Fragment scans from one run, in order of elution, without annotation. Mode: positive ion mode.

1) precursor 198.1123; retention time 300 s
124.0757 100
138.0913 20
166.0863 13
198.1123 45

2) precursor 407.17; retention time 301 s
157.1010 22
173.0959 23
211.1118 24
227.1075 32
241.1223 34
255.1009 25
255.1381 27
269.1181 28
283.1328 35
297.1130 21
297.1485 25
301.1075 21
301.1439 24
311.1281 24
315.1243 25
315.1595 22
325.1445 23
329.1417 27
343.1204 26
343.1568 42
361.1247 24
361.1696 31
371.1505 33
375.1071 29
375.1573 41
389.1225 24
389.1650 60
407.1743 100

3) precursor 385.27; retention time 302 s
93.0699 22
107.0853 22
109.0649 22
121.1012 26
149.0960 21
173.0959 25
177.0911 21
201.0908 34
202.1445 25
215.1069 35
217.1221 23
219.1016 33
229.0854 29
229.1218 21
233.1176 24
243.1012 24
247.0958 37
261.1111 36
275.1256 28
289.1071 36
303.1223 33
307.1180 33
321.1346 29
335.1129 24
349.1269 28
367.1364 28
367.2575 29
385.2702 100

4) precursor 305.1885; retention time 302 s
84.0808 37
132.0841 100
202.1226 3
245.1269 2
259.1331 2
273.1229 5
287.1299 2
305.1877 19

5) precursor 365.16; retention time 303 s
157.1008 23
159.1169 22
171.1166 25
199.1116 31
213.0911 29
213.1266 24
215.1062 22
227.1065 32
241.1221 43
245.1151 24
255.1383 29
259.1320 34
269.1173 24
273.1133 30
273.1487 26
283.1325 32
287.1285 31
301.1092 24
301.1433 60
305.1405 27
315.0940 23
319.1549 36
329.1383 39
333.1054 34
333.1432 34
347.1145 31
347.1512 59
365.1633 100

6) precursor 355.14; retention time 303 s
119.0855 50
145.1015 46
159.1167 48
161.0959 51
173.0959 53
175.0752 46
175.1118 51
187.1118 55
189.0911 77
203.1066 69
213.0917 48
217.0861 68
217.1219 58
231.1015 100
245.1172 76
249.1102 61
259.0962 70
263.1268 53
273.1123 55
273.1449 50
277.1075 83
291.1229 99
305.0998 55
309.1301 48
319.1176 66
319.1540 50
323.1161 51
337.1288 88

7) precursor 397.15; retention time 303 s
173.0961 43
189.0909 39
199.1120 39
213.0915 45
215.1065 42
217.0862 41
227.1066 54
229.1226 44
231.1014 47
241.1227 39
245.1163 54
255.1024 40
259.0951 38
273.1131 62
287.1286 55
291.1238 52
301.1077 80
305.1086 38
315.1234 46
319.1194 66
333.1351 68
337.1264 39
347.1148 47
351.1427 64
361.1257 55
365.1238 46
379.1374 97
397.1498 100

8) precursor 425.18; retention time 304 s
109.0650 9
213.0911 9
215.1070 10
227.1068 10
231.1016 9
241.1225 12
255.1009 9
257.1187 9
259.0952 9
269.1175 12
273.1125 12
283.0964 9
283.1327 11
287.1281 12
301.1066 10
301.1431 11
329.1041 12
329.1323 11
343.1550 12
347.1134 11
347.1514 10
361.1699 9
379.1356 11
389.1169 9
389.1648 11
407.1350 10
407.1815 10
425.1838 100

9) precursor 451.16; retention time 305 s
95.0490 14
109.0649 16
163.0763 14
173.0954 16
195.1172 14
197.0968 15
213.0912 14
239.1066 13
267.1372 15
281.1171 15
299.1282 14
311.1277 13
313.1072 14
327.1232 19
337.1073 14
341.1391 14
355.1148 19
359.1536 15
373.1270 22
387.1418 18
387.1833 13
405.1539 15
415.1392 16
419.1337 16
433.1441 32
433.2068 14
447.3469 34
451.1553 100

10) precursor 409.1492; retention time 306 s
173.0962 21
196.1333 45
197.1361 45
227.1067 18
239.1068 21
241.1221 18
243.1014 20
253.1231 18
271.1323 18
285.1121 25
299.1277 23
303.1230 19
313.1099 20
313.1386 21
317.1394 20
327.1263 20
327.1560 17
331.1187 31
345.1344 31
349.1302 17
359.1151 20
363.1454 27
373.1239 19
373.1686 18
377.1237 26
391.1357 37
391.1858 21
409.1493 100

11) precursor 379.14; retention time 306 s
157.1011 18
171.1170 16
211.1119 17
213.0912 19
215.1070 18
227.1066 21
231.1009 17
241.1228 22
255.1008 22
255.1377 17
269.1169 21
269.1514 17
273.1131 19
287.1286 24
297.1486 16
301.1077 25
315.1228 29
315.1588 31
319.1199 18
333.1336 28
333.1714 16
343.1173 18
343.1551 25
347.1223 23
347.1608 18
361.1292 31
361.1677 32
379.1388 100

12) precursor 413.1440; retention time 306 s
175.0752 58
177.0909 51
189.0911 57
201.0909 65
203.1068 53
215.1072 70
229.0866 66
229.1224 52
231.1008 57
243.1007 62
257.0808 63
257.1173 67
261.1109 55
271.1006 62
271.1295 67
275.1265 53
285.1113 57
289.1063 78
299.1268 65
303.1218 61
317.1019 81
317.1385 96
331.1537 57
335.1121 74
349.1254 59
377.1635 57
395.1349 51
413.1406 100

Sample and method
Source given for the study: environmental samples
Acquired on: Q Exactive
Extract: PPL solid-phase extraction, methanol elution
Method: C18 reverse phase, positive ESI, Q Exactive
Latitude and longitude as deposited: 34.85 N, 121.42 W
Material: seawater dissolved organic matter
Dataset: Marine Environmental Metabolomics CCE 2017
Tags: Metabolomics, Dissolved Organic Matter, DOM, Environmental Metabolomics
